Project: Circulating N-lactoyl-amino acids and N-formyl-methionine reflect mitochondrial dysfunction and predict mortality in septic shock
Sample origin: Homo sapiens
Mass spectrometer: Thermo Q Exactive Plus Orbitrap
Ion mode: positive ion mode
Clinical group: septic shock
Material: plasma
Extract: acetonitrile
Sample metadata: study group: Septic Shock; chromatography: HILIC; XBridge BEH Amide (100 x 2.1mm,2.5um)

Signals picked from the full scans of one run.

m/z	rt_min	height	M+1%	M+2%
174.113	5.04	2.3e5	-	-
136.037	5.04	2.1e5	-	-
370.222	5.04	1.5e5	-	-
115.087	5.04	1.2e5	-	-
148.004	5.06	1.6e6	-	-
557.156	5.06	1.5e6	22	-
186.113	5.06	1.3e6	15	-
397.122	5.06	8.0e5	-	-
174.033	5.06	5.8e5	-	-
221.042	5.06	5.6e5	-	-
310.053	5.06	5.4e5	-	-
283.140	5.06	4.4e5	-	-
350.066	5.06	3.5e5	-	-
98.060	5.06	3.0e5	-	-
304.082	5.06	2.9e5	-	-
308.074	5.06	2.7e5	-	-
385.147	5.06	2.0e5	-	-
233.113	5.06	1.9e5	-	-
430.161	5.06	1.5e5	-	-
172.083	5.06	1.3e5	-	-
174.087	5.08	1.4e6	6	-
389.136	5.08	1.4e6	-	-
383.116	5.08	1.3e6	21	-
528.133	5.08	1.3e6	26	-
520.260	5.08	9.4e5	-	-
286.092	5.08	9.3e5	-	-
245.150	5.08	9.0e5	-	-
482.136	5.08	9.0e5	-	-
478.089	5.08	8.5e5	17	-
157.097	5.08	5.9e5	-	-
173.092	5.08	5.5e5	-	-
187.071	5.08	5.4e5	-	-
178.053	5.08	5.3e5	-	-
177.087	5.08	5.3e5	-	-
200.103	5.08	4.4e5	-	-
277.118	5.08	3.7e5	-	-
221.063	5.08	3.6e5	-	-
178.032	5.08	3.5e5	-	-
584.052	5.08	3.3e5	-	-
242.152	5.08	2.0e5	-	-
227.083	5.08	2.0e5	-	-
425.142	5.08	1.7e5	-	-
74.060	5.08	1.3e5	-	-
146.092	5.08	1.1e5	-	-
273.058	5.10	1.8e6	-	-
509.163	5.10	1.6e6	27	-
219.027	5.10	1.5e6	-	-
145.108	5.10	1.3e6	-	-
139.050	5.10	1.1e6	-	-
183.087	5.10	8.3e5	-	-
271.092	5.10	8.2e5	-	-
475.138	5.10	8.0e5	-	-
264.570	5.10	7.9e5	23	-
433.128	5.10	6.5e5	-	-
158.067	5.10	5.9e5	-	-
165.055	5.10	5.8e5	-	-
236.095	5.10	5.7e5	-	-
147.076	5.10	4.6e5	-	-
455.109	5.10	4.1e5	-	-
395.156	5.10	3.8e5	-	-
439.148	5.10	3.7e5	-	-
242.068	5.10	3.4e5	-	-
473.105	5.10	3.1e5	-	-
161.129	5.10	3.0e5	-	-
241.079	5.10	2.8e5	-	-
129.055	5.10	2.3e5	-	-
468.149	5.10	2.1e5	-	-
456.107	5.10	1.5e5	-	-
133.032	5.10	1.5e5	-	-
169.060	5.10	1.4e5	-	-
160.060	5.10	1.4e5	-	-
221.025	5.10	1.1e5	-	-
218.114	5.12	1.9e6	-	-
117.068	5.12	1.5e6	-	-
201.087	5.12	1.1e6	-	-
504.207	5.12	8.5e5	-	-
333.177	5.12	7.9e5	-	-
261.088	5.12	7.4e5	-	-
239.106	5.12	5.3e5	-	-
159.077	5.12	4.9e5	-	-
114.055	5.12	4.9e5	-	-
326.109	5.12	4.4e5	-	-
268.103	5.12	4.0e5	-	-
186.076	5.12	3.7e5	-	-
313.085	5.12	3.7e5	-	-
243.095	5.12	3.5e5	-	-
142.086	5.12	3.4e5	-	-
256.069	5.12	3.0e5	-	-
207.097	5.12	2.4e5	-	-
403.142	5.12	2.0e5	-	-
99.044	5.12	1.6e5	-	-
122.027	5.12	1.5e5	-	-
386.145	5.12	1.4e5	-	-
217.118	5.12	1.0e5	-	-
160.097	5.14	1.6e6	-	-
119.016	5.14	9.7e5	-	-
150.077	5.14	7.4e5	-	-
142.063	5.14	7.0e5	-	-
211.077	5.14	6.7e5	-	-
454.600	5.14	6.2e5	-	-
133.061	5.14	5.0e5	-	-
331.129	5.14	4.8e5	-	-
115.050	5.14	4.4e5	-	-
221.113	5.14	4.1e5	-	-
87.044	5.14	4.1e5	-	-
126.055	5.14	2.5e5	-	-
220.118	5.14	2.1e5	-	-
283.116	5.14	1.5e5	-	-
591.313	5.14	1.4e5	-	-
247.060	5.14	1.3e5	-	-
392.105	5.14	1.2e5	-	-
366.080	5.14	1.1e5	-	-
153.066	5.14	1.1e5	-	-
412.067	5.16	1.3e6	-	-
161.092	5.16	9.3e5	-	-
81.045	5.16	9.1e5	-	-
136.076	5.16	7.7e5	-	-
155.081	5.16	7.2e5	-	-
315.082	5.16	5.8e5	-	-
151.070	5.16	5.1e5	-	-
205.132	5.16	4.4e5	-	-
505.148	5.16	3.8e5	-	-
334.093	5.16	3.5e5	-	-
184.072	5.16	3.3e5	-	-
158.129	5.16	2.9e5	-	-
210.073	5.16	2.8e5	-	-
438.588	5.16	2.4e5	-	-
490.174	5.16	2.4e5	-	-
328.139	5.16	2.4e5	-	-
330.118	5.16	2.4e5	-	-
380.095	5.16	2.0e5	-	-
396.150	5.16	1.9e5	-	-
168.066	5.16	1.6e5	-	-
214.082	5.16	1.6e5	-	-
256.300	5.16	1.2e5	-	-
186.107	5.18	1.9e6	-	-
318.131	5.18	1.6e6	-	-
248.090	5.18	1.4e6	-	-
469.973	5.18	1.4e6	-	-
436.036	5.18	1.3e6	-	-
145.050	5.18	1.1e6	-	-
214.053	5.18	1.0e6	-	-
517.063	5.18	9.1e5	-	-
89.042	5.18	8.2e5	-	-
127.039	5.18	7.3e5	-	-
97.028	5.18	7.1e5	-	-
555.053	5.18	7.1e5	-	-
163.060	5.18	6.5e5	-	-
471.968	5.18	6.2e5	-	-
413.106	5.18	5.6e5	-	-
150.058	5.18	5.2e5	-	-
111.055	5.18	4.8e5	-	-
245.139	5.18	4.3e5	-	-
107.049	5.18	4.2e5	-	-
249.067	5.18	4.1e5	-	-
365.105	5.18	3.9e5	-	-
451.103	5.18	3.8e5	-	-
372.115	5.18	3.6e5	-	-
203.114	5.18	3.5e5	-	-
347.095	5.18	3.4e5	-	-
429.173	5.18	3.2e5	-	-
408.150	5.18	2.9e5	-	-
102.045	5.18	2.9e5	-	-
209.084	5.18	2.8e5	-	-
169.080	5.18	2.7e5	-	-
126.012	5.18	2.7e5	-	-
88.039	5.18	2.5e5	-	-
209.117	5.18	2.2e5	-	-
181.071	5.18	2.0e5	-	-
109.029	5.18	1.7e5	-	-
478.192	5.18	1.7e5	-	-
329.157	5.18	1.3e5	-	-
188.128	5.18	1.3e5	-	-
203.150	5.18	1.2e5	-	-
191.107	5.18	1.1e5	-	-
337.142	5.18	1.1e5	-	-
281.113	5.19	1.7e6	-	-
162.076	5.19	9.1e5	-	-
254.088	5.19	8.9e5	-	-
217.082	5.19	7.8e5	-	-
225.047	5.19	7.0e5	-	-
309.106	5.19	6.8e5	-	-
317.056	5.19	5.8e5	-	-
244.092	5.19	4.3e5	-	-
483.147	5.19	4.0e5	-	-
479.131	5.19	3.8e5	-	-
168.096	5.19	3.8e5	-	-
272.134	5.19	3.5e5	-	-
286.074	5.19	3.5e5	-	-
144.066	5.19	3.2e5	-	-
246.170	5.19	3.1e5	-	-
144.982	5.19	2.9e5	-	-
201.044	5.19	2.9e5	-	-
120.081	5.19	2.6e5	-	-
317.098	5.19	2.2e5	-	-
259.093	5.19	2.1e5	-	-
255.108	5.19	1.9e5	-	-
260.149	5.19	1.7e5	-	-
345.086	5.19	1.2e5	-	-
286.120	5.21	1.8e6	-	-
402.054	5.21	1.7e6	-	-
416.110	5.21	1.6e6	21	28
574.084	5.21	7.6e5	-	-
270.156	5.21	6.6e5	-	-
397.110	5.21	6.3e5	-	-
190.094	5.21	5.2e5	-	-
266.075	5.21	4.6e5	-	-
239.064	5.21	4.1e5	-	-
188.092	5.21	4.0e5	-	-
180.069	5.21	3.0e5	-	-
232.118	5.21	3.0e5	-	-
390.138	5.21	3.0e5	-	-
498.086	5.21	2.1e5	-	-
218.139	5.21	1.9e5	-	-
80.948	5.21	1.5e5	-	-
404.049	5.21	1.2e5	-	-
283.140	5.23	1.7e6	-	-
289.089	5.23	1.1e6	-	-
254.100	5.23	8.5e5	-	-
391.101	5.23	7.9e5	-	-
434.121	5.23	7.6e5	-	-
429.133	5.23	7.5e5	-	-
228.084	5.23	6.1e5	-	-
197.053	5.23	5.8e5	-	-
230.096	5.23	5.5e5	-	-
311.085	5.23	5.3e5	-	-
299.135	5.23	4.7e5	-	-
438.093	5.23	4.4e5	-	-
145.097	5.23	4.4e5	-	-
316.103	5.23	3.8e5	-	-
235.058	5.23	3.3e5	-	-
242.114	5.23	2.4e5	-	-
390.105	5.23	2.3e5	-	-
399.126	5.23	1.9e5	-	-
306.106	5.23	1.9e5	-	-
396.126	5.23	1.7e5	-	-
332.103	5.23	1.6e5	-	-
187.108	5.23	1.4e5	-	-
172.097	5.23	1.0e5	-	-
349.111	5.23	9.9e4	-	-
114.066	5.25	1.8e6	-	-
291.106	5.25	1.6e6	-	-
366.116	5.25	1.4e6	-	-
636.344	5.25	1.3e6	-	-
280.091	5.25	1.3e6	-	-
190.107	5.25	1.0e6	-	-
350.154	5.25	9.9e5	-	-
262.044	5.25	9.0e5	-	-
127.050	5.25	8.8e5	-	-
321.082	5.25	7.9e5	-	-
112.051	5.25	6.6e5	-	-
281.100	5.25	5.6e5	-	-
435.124	5.25	5.5e5	-	-
208.118	5.25	5.4e5	-	-
139.050	5.25	5.3e5	-	-
191.103	5.25	4.9e5	-	-
161.038	5.25	2.9e5	-	-
359.124	5.25	2.3e5	-	-
311.147	5.25	2.2e5	-	-
436.117	5.25	2.2e5	-	-
307.026	5.25	2.1e5	-	-
291.119	5.25	2.1e5	-	-
306.137	5.25	2.0e5	-	-
170.093	5.25	1.9e5	-	-
221.042	5.25	1.8e5	-	-
189.123	5.25	1.6e5	-	-
136.062	5.25	1.6e5	-	-
100.112	5.25	1.5e5	-	-
136.037	5.25	1.5e5	-	-
207.102	5.25	1.4e5	-	-
265.105	5.27	1.6e6	13	-
302.142	5.27	1.2e6	-	-
308.141	5.27	9.7e5	-	-
249.085	5.27	7.8e5	-	-
156.077	5.27	6.0e5	-	-
110.071	5.27	6.0e5	-	-
258.109	5.27	4.7e5	-	-
334.139	5.27	4.2e5	-	-
227.103	5.27	3.8e5	-	-
287.070	5.27	3.0e5	-	-
309.131	5.27	2.9e5	-	-
358.223	5.27	2.6e5	-	-
225.112	5.27	2.0e5	-	-
178.032	5.27	2.0e5	-	-
200.997	5.27	1.9e5	-	-
381.028	5.27	1.8e5	-	-
243.123	5.27	1.8e5	-	-
72.044	5.27	1.4e5	-	-
375.262	5.27	1.3e5	-	-
175.119	5.27	9.8e4	-	-
208.100	5.29	1.2e6	10	-
593.180	5.29	1.0e6	-	-
227.128	5.29	5.1e5	-	-
227.139	5.29	4.9e5	-	-
213.123	5.29	4.1e5	-	-
100.076	5.29	3.9e5	-	-
213.000	5.29	3.4e5	-	-
211.119	5.29	3.3e5	-	-
304.158	5.29	2.8e5	-	-
75.055	5.29	2.1e5	-	-
503.278	5.29	1.8e5	-	-
214.069	5.29	1.5e5	-	-
140.017	5.29	1.4e5	-	-
360.129	5.29	1.4e5	-	-
150.038	5.29	9.7e4	-	-
255.145	5.29	9.3e4	-	-
267.109	5.31	1.9e6	-	-
160.097	5.31	1.4e6	8	-
388.074	5.31	1.2e6	13	-
201.037	5.31	7.7e5	-	-
231.084	5.31	7.2e5	-	-
432.064	5.31	6.9e5	-	-
205.101	5.31	5.7e5	-	-
228.098	5.31	5.6e5	-	-
252.143	5.31	3.7e5	-	-
242.046	5.31	3.5e5	-	-
202.069	5.31	3.2e5	-	-
226.155	5.31	2.9e5	-	-
217.068	5.31	2.9e5	-	-
309.052	5.31	2.3e5	-	-
270.095	5.31	1.9e5	-	-
307.115	5.31	1.7e5	-	-
313.047	5.31	1.4e5	-	-
235.025	5.31	1.3e5	-	-
194.102	5.31	1.2e5	-	-
117.066	5.33	1.7e6	-	-
148.043	5.33	1.7e6	-	-
161.092	5.33	1.5e6	-	-
553.163	5.33	1.4e6	25	-
120.066	5.33	1.3e6	-	-
195.038	5.33	1.2e6	-	-
218.081	5.33	1.1e6	14	-
488.162	5.33	7.5e5	-	-
178.107	5.33	7.1e5	-	-
88.076	5.33	6.5e5	-	-
216.098	5.33	5.8e5	-	-
162.113	5.33	4.7e5	-	-
553.246	5.33	4.0e5	-	-
176.092	5.33	3.8e5	-	-
93.065	5.33	3.5e5	-	-
85.040	5.33	2.3e5	-	-
99.055	5.33	1.9e5	-	-
253.104	5.33	1.6e5	-	-
309.101	5.33	1.4e5	-	-
766.249	5.33	1.3e5	-	-
239.089	5.35	1.6e6	-	-
119.073	5.35	1.4e6	-	-
531.182	5.35	1.3e6	25	-
378.139	5.35	1.1e6	-	-
81.045	5.35	9.5e5	-	-
95.060	5.35	9.0e5	-	-
319.136	5.35	8.7e5	-	-
396.043	5.35	8.5e5	-	-
289.103	5.35	8.2e5	-	-
194.118	5.35	6.2e5	-	-
86.060	5.35	5.3e5	-	-
199.001	5.35	5.0e5	-	-
407.221	5.35	4.0e5	-	-
247.129	5.35	3.4e5	-	-
230.186	5.35	3.0e5	-	-
76.076	5.35	2.9e5	-	-
125.004	5.35	2.7e5	-	-
147.113	5.35	2.2e5	-	-
143.070	5.35	1.2e5	-	-
104.992	5.35	1.0e5	-	-
593.009	5.37	1.8e6	-	-
160.108	5.37	1.8e6	-	-
274.106	5.37	1.0e6	-	-
283.094	5.37	5.2e5	-	-
279.048	5.37	3.6e5	-	-
281.113	5.37	3.4e5	-	-
281.079	5.37	3.2e5	-	-
375.098	5.37	2.8e5	-	-
249.037	5.37	2.8e5	-	-
301.175	5.37	2.2e5	-	-
117.102	5.37	1.8e5	-	-
97.076	5.37	1.5e5	-	-
219.027	5.39	1.9e6	-	-
203.139	5.39	1.3e6	-	-
225.047	5.39	9.6e5	-	-
569.221	5.39	4.7e5	-	-
342.191	5.39	3.7e5	-	-
312.068	5.39	3.1e5	-	-
630.965	5.39	1.9e5	-	-
226.972	5.39	1.5e5	-	-
158.022	5.41	1.5e6	-	-
253.094	5.41	1.3e5	-	-
655.057	5.43	1.7e6	-	-
156.042	5.43	1.3e6	-	-
601.106	5.43	6.1e5	-	-
179.982	5.43	3.4e5	-	-
242.090	5.43	1.9e5	-	-
152.047	5.43	1.9e5	-	-
645.132	5.43	1.8e5	-	-
244.948	5.43	1.5e5	-	-
198.053	5.43	1.5e5	-	-
378.786	5.43	1.3e5	-	-
218.943	5.45	1.9e6	5	15
267.111	5.45	1.8e6	12	7
475.098	5.45	1.7e6	-	-
